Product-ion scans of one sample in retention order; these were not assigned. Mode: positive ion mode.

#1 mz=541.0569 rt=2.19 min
vs (>60%) | 271.0308
s (25-60%) | 156.0123
m (5-25%) | 272.0376, 273.0231, 337.1093, 360.4238, 269.1348, 200.9996, 409.1967, 361.0765
w (<5%) | 133.0279, 225.0338, 312.9411, 137.0971, 306.0354, 229.2033, 276.0274, 447.0338, 263.0810, 197.0118, 216.0579, 226.0574

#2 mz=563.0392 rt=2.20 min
vs (>60%) | 293.0140
m (5-25%) | 294.0168, 271.0271, 430.0328, 212.9766, 272.0360, 363.0102, 290.9620, 460.8950, 255.1521, 291.1155, 315.9669, 399.0399, 222.0045, 439.9000, 335.0633, 408.9808
w (<5%) | 162.0561, 476.0136, 446.0222, 174.0521, 365.9739

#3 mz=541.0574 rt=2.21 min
vs (>60%) | 271.0312
s (25-60%) | 156.0114
m (5-25%) | 272.0372, 157.0138
w (<5%) | 283.1646, 464.0063, 177.0212, 270.9787, 345.0695, 160.9950, 273.0115, 109.0522, 197.9143, 326.9876, 199.1070, 429.0665, 354.8615, 362.8851, 195.9774, 407.9388, 419.4478, 220.0323

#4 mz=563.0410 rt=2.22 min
vs (>60%) | 293.0157
m (5-25%) | 295.0120, 424.4485, 180.0638, 466.0021, 345.9921, 485.8360, 294.0150, 108.0469, 407.0707, 479.4693, 273.0281, 295.1559, 396.9576, 467.5638, 511.0536, 402.0303, 458.1066, 271.0379, 402.4804, 152.0542, 290.0004

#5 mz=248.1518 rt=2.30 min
vs (>60%) | 225.0907, 248.1510
s (25-60%) | 155.1165
m (5-25%) | 84.0823, 119.0497, 229.1961, 112.1115, 227.1481, 196.0910, 212.1760, 211.0760, 113.0658, 195.0487, 241.1321, 107.0575, 129.1405, 131.0006, 230.2085
w (<5%) | 240.1410, 156.1148, 158.0949, 187.9938

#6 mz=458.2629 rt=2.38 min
vs (>60%) | 458.2604
s (25-60%) | 222.1132, 206.1195
m (5-25%) | 293.1967, 241.0423, 440.1852, 207.1223, 167.0331, 221.1308, 239.1381, 176.0830, 276.2086, 239.0219, 277.1632, 201.1009, 205.1274, 153.0803, 208.0473, 323.0850, 398.7592, 298.1037, 339.0259

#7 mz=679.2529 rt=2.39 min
vs (>60%) | 365.1375
s (25-60%) | 337.1049
m (5-25%) | 366.1396, 338.1112, 367.1393, 365.0803
w (<5%) | 174.0824, 519.1379, 202.0204, 144.0705, 294.8820, 386.1034, 149.0566, 371.0860, 504.0125, 453.5567, 385.0226, 406.2076, 398.3317, 399.0240, 243.0944, 346.0645

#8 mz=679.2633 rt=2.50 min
vs (>60%) | 365.1337, 337.1039
s (25-60%) | 366.1363
m (5-25%) | 338.1022, 285.9772, 580.1542, 529.1928, 308.9105, 416.9727, 524.1248, 555.1160, 588.3293, 146.0567, 448.6545, 362.2238, 388.8978, 602.6124, 205.0689, 320.0431
w (<5%) | 268.0919, 364.1205, 446.2715

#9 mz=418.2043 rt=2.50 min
vs (>60%) | 236.1280, 123.0446
s (25-60%) | 418.2047, 253.1539
m (5-25%) | 165.0529, 237.1329, 254.1524, 188.0226, 263.0606, 399.1804, 400.6764, 223.1118, 358.1029, 416.2822, 300.1242, 337.0582, 383.3263, 184.0649, 262.0406, 347.9303, 89.1049, 316.8591

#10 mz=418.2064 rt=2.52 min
vs (>60%) | 236.1265, 253.1508, 123.0444
s (25-60%) | 418.2098
m (5-25%) | 165.0517, 237.1289, 254.1577, 137.0597, 243.1238
w (<5%) | 246.0677, 314.1646, 149.0539, 157.1154, 326.0952, 416.0905, 133.1004, 267.0555, 357.1426, 191.0479, 228.0652, 283.1086, 201.9696

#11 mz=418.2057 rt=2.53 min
vs (>60%) | 236.1283
s (25-60%) | 123.0424, 253.1541, 418.2020
m (5-25%) | 214.9355, 253.2725, 230.0981, 237.1324, 177.0778, 248.0594, 238.1376, 384.2471, 315.0939, 235.1476, 250.1748, 256.0464, 266.1035, 198.9211, 377.0022, 394.9063, 277.0619, 337.0948

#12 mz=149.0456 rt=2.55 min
vs (>60%) | 105.0328
m (5-25%) | 126.0306, 132.0246, 95.0495

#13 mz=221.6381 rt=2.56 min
vs (>60%) | 107.0492
s (25-60%) | 206.1201
m (5-25%) | 108.0495, 185.0255, 197.0258, 149.0091, 84.0814, 163.0846, 173.0430, 195.0264, 160.9906
w (<5%) | 215.0129, 105.0360, 207.1198, 103.0521, 99.0404

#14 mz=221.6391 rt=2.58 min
vs (>60%) | 107.0507
s (25-60%) | 206.1191
m (5-25%) | 108.0513, 209.0378, 93.0762, 207.1206, 87.0999, 156.0644, 84.0812, 199.0676, 171.0411, 121.0674, 179.1281, 206.0789, 208.0530, 217.0764, 129.1413
w (<5%) | 180.1556, 95.0509

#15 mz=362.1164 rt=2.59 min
vs (>60%) | 256.0739
s (25-60%) | 156.0096, 163.0723, 105.0328
m (5-25%) | 214.0638, 257.0672, 362.1212, 107.0463, 302.1839, 171.1488, 144.1006, 164.0877, 356.1485, 222.9891, 223.0648, 341.2050, 352.6646, 184.0494, 238.0409, 258.0715, 314.1304, 107.0685

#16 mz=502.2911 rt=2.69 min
vs (>60%) | 502.2863
s (25-60%) | 236.1282
m (5-25%) | 137.0592, 176.0769, 439.3661, 341.0997, 253.1529, 486.2896, 149.0598, 373.1809, 215.0210, 310.0966, 296.9867, 486.2661, 399.0876, 250.1465, 299.1952, 228.0334, 432.1213, 103.0205, 263.1743, 156.0755

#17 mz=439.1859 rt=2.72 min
vs (>60%) | 439.1814, 147.0440
s (25-60%) | 204.1033, 256.0578, 201.0548
m (5-25%) | 294.2150, 323.0893, 277.1866, 206.1188, 244.0651, 220.1317, 324.0915, 422.1472, 148.0468, 291.0620, 324.0258, 295.2051, 315.1311, 274.1868, 143.0899, 204.0449, 298.1169

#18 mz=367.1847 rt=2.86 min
vs (>60%) | 365.1360
m (5-25%) | 304.1183, 124.0838, 226.1026, 229.1316, 321.1392, 154.0840, 343.1044, 107.0473, 245.1169, 276.8310, 266.0350, 171.0823
w (<5%) | 182.1154, 346.0274, 304.0196, 227.0965, 199.0902, 255.1203, 134.0601, 146.0691, 298.9538

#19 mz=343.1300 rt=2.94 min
vs (>60%) | 163.0740
m (5-25%) | 164.0722, 105.0325, 341.2887, 325.1155, 341.1043, 271.0935, 341.2033, 115.0100, 197.0119, 271.0476, 191.0211, 306.1826, 86.0961
w (<5%) | 251.1150, 285.8485, 313.2014, 207.0869, 285.1325, 300.0065, 334.1776, 325.0074

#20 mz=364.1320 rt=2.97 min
vs (>60%) | 364.1342
s (25-60%) | 224.9299, 204.9980, 250.9856, 263.0532, 313.0994
m (5-25%) | 286.0254, 108.0418, 234.0322, 276.2787, 333.1402, 107.0490, 198.0940, 243.0180, 209.0539, 210.1077, 233.0672, 342.9536, 85.0798, 195.1184, 262.0358, 332.1984

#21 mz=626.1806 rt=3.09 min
vs (>60%) | 623.0328
s (25-60%) | 337.1048
m (5-25%) | 624.0303, 338.1060, 622.0295
w (<5%) | 267.9370, 559.0037, 245.9393, 332.9554, 248.9276, 541.0067, 395.9659, 186.9650, 622.9111, 247.9298, 287.9441, 393.9648, 478.9896, 477.9819, 212.9155, 265.9441, 457.9773

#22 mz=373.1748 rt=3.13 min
vs (>60%) | 373.1747
s (25-60%) | 149.0610
m (5-25%) | 348.9940, 341.9695, 204.0608, 227.0659, 330.1251, 338.0125, 130.0901, 137.0659, 339.0013, 357.1534, 298.0554, 358.0182, 253.1292, 244.9908, 337.1043, 355.1512, 181.0542, 319.7194, 350.6726, 371.1510

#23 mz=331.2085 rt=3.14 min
vs (>60%) | 149.0591, 331.2096
m (5-25%) | 150.0622, 329.1928
w (<5%) | 149.0062, 268.0753, 179.1156, 323.1675, 239.1487, 239.1844, 278.0606, 300.6851, 318.0330, 105.0321, 218.0518, 301.1227, 258.2246, 86.0987, 214.1267, 283.0795, 308.0943, 315.2404

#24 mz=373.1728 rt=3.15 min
vs (>60%) | 373.1705
m (5-25%) | 149.0591, 147.0662, 349.0043, 275.1558, 247.9282, 204.0553, 315.0919, 205.0567, 136.1179, 226.0778, 276.9861, 312.1894, 85.0295, 334.9771, 335.0258, 127.1480, 241.0810, 327.1227, 333.9520, 350.0125, 355.2167

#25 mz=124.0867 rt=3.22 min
vs (>60%) | 124.0869
m (5-25%) | 95.0515

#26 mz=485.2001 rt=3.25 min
vs (>60%) | 378.1541
s (25-60%) | 243.0876, 379.1630
m (5-25%) | 485.2040, 337.0962, 244.0964, 261.1616, 215.0137, 304.9630, 199.0690, 378.1123, 363.0633, 482.6943, 456.1739, 218.1127, 373.0645, 86.0994, 336.1451, 348.3544, 172.0880, 427.6798, 189.0503

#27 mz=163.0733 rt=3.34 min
vs (>60%) | 163.0752
m (5-25%) | 105.0363, 79.0201, 141.0399, 144.0013, 98.9868, 119.0606
w (<5%) | 149.0595, 131.0277, 160.0733

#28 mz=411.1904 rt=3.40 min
vs (>60%) | 177.0563, 235.1418
s (25-60%) | 265.1523, 147.0428
m (5-25%) | 261.1198, 145.0318, 291.1314, 236.1508, 409.2404, 117.0321, 177.0248, 365.1505, 265.1135, 178.0479, 146.0587, 266.1585, 276.0297, 212.0927, 292.1306, 159.9673, 84.9348, 203.0939

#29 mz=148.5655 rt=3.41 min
vs (>60%) | 105.0331
m (5-25%) | 103.0240, 117.0020, 146.0272, 130.0882

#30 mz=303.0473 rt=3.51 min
vs (>60%) | 303.0506
m (5-25%) | 229.0554, 283.1105, 260.1109, 92.9492, 285.0366, 257.0443, 109.0782, 185.1236, 187.0375, 255.1085, 270.1078, 162.1130, 219.0299, 129.0855, 245.0597, 285.1420, 115.1206, 150.9861, 148.9854, 203.1532, 206.9897

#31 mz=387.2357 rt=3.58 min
vs (>60%) | 387.2326
m (5-25%) | 289.7657, 228.0635, 343.2327, 118.0626, 279.0005, 385.0574, 149.1428, 215.0161, 262.1133, 287.1454, 324.1375, 201.8380, 220.0180, 225.0547, 359.0083, 157.1319, 208.0438, 263.0578, 187.0355, 326.1630, 338.9215

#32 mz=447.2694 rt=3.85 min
vs (>60%) | 447.2753
m (5-25%) | 365.1171, 119.0844, 407.0511, 445.2766, 315.0990, 320.0685, 403.0055, 200.9982, 444.2332, 186.1309, 160.0152, 367.6609, 114.0165, 230.8346, 320.9059, 126.9708, 188.1305, 314.9745, 320.0925, 420.2566, 159.0149

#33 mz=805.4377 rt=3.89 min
vs (>60%) | 343.1623
s (25-60%) | 344.1671
m (5-25%) | 591.3132, 592.3179, 304.1700, 337.1057, 303.1734, 180.0962, 287.1660, 668.1477, 470.2414, 171.8864, 284.1369, 301.1584, 677.3324, 236.1168, 178.0811, 272.1354, 325.9598, 566.0953, 592.2273, 802.3297

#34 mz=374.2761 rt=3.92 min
vs (>60%) | 355.2632
m (5-25%) | 356.2624, 213.1625, 131.0850, 159.1153, 337.2585, 374.2784
w (<5%) | 133.0997, 246.1605, 185.1311, 93.0682, 199.1477, 201.1589, 215.1763, 145.1002, 172.1081, 241.1954, 273.1894, 261.1826, 147.1152, 107.0865, 171.1160

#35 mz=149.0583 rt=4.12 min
vs (>60%) | 149.0601
m (5-25%) | 105.0341
w (<5%) | 122.0219, 135.0265, 90.9757, 144.9765, 91.0520, 88.0130

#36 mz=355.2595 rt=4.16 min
vs (>60%) | 131.0883, 353.2512, 159.1125, 145.1028, 227.1780, 143.0894, 235.1851, 133.1037, 221.1545
s (25-60%) | 137.1240, 163.0263, 173.1316, 215.1784, 161.1331, 229.1994, 337.2475, 267.1821, 344.0658, 81.0735, 134.9406, 241.1541, 159.0859

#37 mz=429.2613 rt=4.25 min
vs (>60%) | 429.2574
m (5-25%) | 380.1795, 315.0543, 232.1518, 308.0356, 140.1123, 265.1550, 418.0557, 178.1221, 146.0251, 237.0803, 283.1840, 367.3734, 346.6675, 365.0599, 91.0541, 215.0160, 209.9879, 256.9472, 391.0188, 395.0239
w (<5%) | 129.1144

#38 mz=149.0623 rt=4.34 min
vs (>60%) | 149.0592
m (5-25%) | 105.0336
w (<5%) | 97.9950, 106.0367, 95.0397, 77.0328, 130.0535, 132.0047

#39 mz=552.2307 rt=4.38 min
vs (>60%) | 529.2170
s (25-60%) | 511.2025, 395.2252
m (5-25%) | 493.1901, 431.2364, 337.1007, 512.2133, 413.2307, 239.1149, 439.7364, 531.2325, 321.1892, 135.9520, 460.0564, 412.1360, 530.2122, 271.1252, 512.1664, 413.0921, 191.1294, 355.2613, 474.3637

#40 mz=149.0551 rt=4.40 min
vs (>60%) | 149.0586
s (25-60%) | 105.0332
w (<5%) | 130.0841, 106.0378, 88.9541

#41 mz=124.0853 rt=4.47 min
vs (>60%) | 124.0882
m (5-25%) | 84.0439, 90.9443, 84.9595
w (<5%) | 81.0692

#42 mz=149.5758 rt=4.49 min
vs (>60%) | 105.0338
s (25-60%) | 132.0466
m (5-25%) | 83.0851, 106.0365, 133.0306, 121.0256

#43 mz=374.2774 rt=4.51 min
vs (>60%) | 355.2627
s (25-60%) | 356.2672
m (5-25%) | 239.1798, 245.1524, 374.2763, 145.1014, 213.1633, 227.1798, 159.1161, 337.2524, 199.1485
w (<5%) | 254.2031, 185.1331, 273.1844, 357.2695, 133.1010, 147.1165, 157.1012, 173.1320, 319.2430, 247.1673, 161.1323

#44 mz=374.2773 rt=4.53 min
vs (>60%) | 355.2633
s (25-60%) | 356.2661
m (5-25%) | 239.1786, 374.2774, 337.2535, 245.1537, 254.2019, 213.1638, 199.1480, 145.1006
w (<5%) | 159.1155, 357.2697, 227.1791, 273.1847, 185.1320, 319.2412, 255.2092, 171.1159, 133.1007, 161.1328, 157.1005, 147.1165

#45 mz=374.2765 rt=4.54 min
vs (>60%) | 355.2628
s (25-60%) | 356.2659
m (5-25%) | 374.2771, 239.1801, 245.1540, 213.1633, 337.2511, 145.1020, 199.1483, 185.1325, 254.2021
w (<5%) | 357.2704, 159.1165, 227.1768, 147.1167, 273.1815, 255.2086, 161.1328, 171.1176, 319.2417, 246.1562, 227.1427

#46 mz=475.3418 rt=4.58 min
vs (>60%) | 475.3373
m (5-25%) | 151.1091, 118.0632, 447.1602, 213.1261, 395.0254, 135.0010, 315.9756, 473.2093, 157.0895, 399.3177, 126.0259, 206.1206, 311.1898, 197.0923, 403.2214, 145.1028, 241.1483, 303.1293, 338.0323, 426.9131, 441.1261

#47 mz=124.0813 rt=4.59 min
vs (>60%) | 83.0610

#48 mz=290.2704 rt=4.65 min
vs (>60%) | 242.2479, 162.1054
s (25-60%) | 275.3018, 165.1090, 122.0813, 215.0208, 152.9622, 228.1090, 266.0470, 256.1603, 88.0753, 239.9428, 267.1044, 273.1418, 202.0106, 240.9349, 271.1748, 105.0310, 84.9605, 99.0786, 243.2553, 159.1162

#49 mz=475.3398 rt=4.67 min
vs (>60%) | 475.3387
m (5-25%) | 357.2755, 365.1350, 341.1566, 331.2046, 107.0477, 369.1741, 472.8513, 137.0964, 431.2552, 298.8953, 379.1227, 342.6792, 147.0949, 207.0693, 293.9897, 400.1104, 461.1039
w (<5%) | 177.0947, 80.9483, 82.0284, 124.8428

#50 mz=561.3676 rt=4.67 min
vs (>60%) | 561.3643
m (5-25%) | 368.3445, 337.0991, 346.1440, 144.1047, 233.1757, 542.3965, 467.9419, 291.1797, 529.3071, 367.3396, 119.0903, 496.1835, 187.0767, 214.0912, 294.1369, 358.2310, 364.8864, 543.6626, 86.0945, 425.0077, 541.0497

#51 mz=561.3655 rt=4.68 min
vs (>60%) | 561.3575
m (5-25%) | 459.2665, 215.1734, 311.2921, 537.0024, 430.2297, 403.0732, 159.1115, 433.1721, 558.0216, 559.0236, 80.9464, 97.1006, 180.0004, 426.4887, 520.1013, 540.0250, 547.0743, 368.3506, 541.0278, 551.7444, 131.0893

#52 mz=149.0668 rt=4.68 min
vs (>60%) | 105.0355
m (5-25%) | 121.0415, 87.0119, 140.0832

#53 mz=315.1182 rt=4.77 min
vs (>60%) | 149.0593
m (5-25%) | 105.0348, 150.0613
w (<5%) | 81.0676, 106.0363, 97.9808, 246.0604, 269.1441, 274.0558, 95.0476, 205.9968, 281.2449, 298.2806, 161.0837, 149.1133, 272.0529, 283.0839, 283.1501, 77.0410, 187.0936, 209.1089, 148.9874

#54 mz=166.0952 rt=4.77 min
vs (>60%) | 124.0861
s (25-60%) | 166.0984
m (5-25%) | 84.9607, 162.0076, 141.9835, 143.9854, 102.9666, 103.0629, 131.0708, 148.0819

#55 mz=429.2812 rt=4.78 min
vs (>60%) | 429.2856
m (5-25%) | 370.8412, 224.1303, 389.3409, 375.9657, 80.9495, 370.8750, 382.0094, 246.1532, 390.1462, 407.0540, 386.2983, 159.0046, 295.1157, 161.1339, 265.9854, 348.1051, 382.8615, 395.1823, 400.1226, 406.1668, 413.2955

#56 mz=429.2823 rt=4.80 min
vs (>60%) | 429.2820
m (5-25%) | 399.0219, 220.9164, 339.9204, 197.0089, 223.0105, 159.1017, 236.0427, 266.9404, 361.9401, 267.9389, 427.0612, 215.0269, 273.2416
w (<5%) | 213.2287, 272.9599, 347.9720, 149.1351, 185.1321, 231.1755, 252.0319, 346.1970

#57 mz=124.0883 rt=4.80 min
vs (>60%) | 124.0875
m (5-25%) | 123.0896, 124.0391, 123.0209, 123.0518

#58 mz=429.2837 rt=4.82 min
vs (>60%) | 429.2827
m (5-25%) | 413.3098, 188.9170, 247.9518, 196.1151, 293.0356, 316.0337, 360.9987, 305.0722, 175.1511, 285.0655, 158.9742, 427.2350, 135.0733, 255.2081, 257.2190, 346.9810, 423.0255, 156.9474, 247.2275, 249.1871, 414.3120

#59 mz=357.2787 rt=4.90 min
vs (>60%) | 357.2758
m (5-25%) | 215.1798, 247.1621, 121.1024, 355.2662, 229.1945, 163.0755, 177.1248, 261.2002, 355.2095, 177.1517, 316.1358, 339.2626, 195.1368, 115.9703, 256.0879, 326.0490, 222.9423, 149.1072, 163.1499, 253.9559, 169.1209

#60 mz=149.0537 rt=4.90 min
vs (>60%) | 105.0327
m (5-25%) | 88.0742

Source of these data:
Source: Homo sapiens
MS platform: impact
Run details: clinical group: healthy; time: day 18; method: C18 reverse phase, ESI positive, Maxis Impact HD; material: feces; extract: ethanol-water (9:1)
Project: Malawi Legume Study
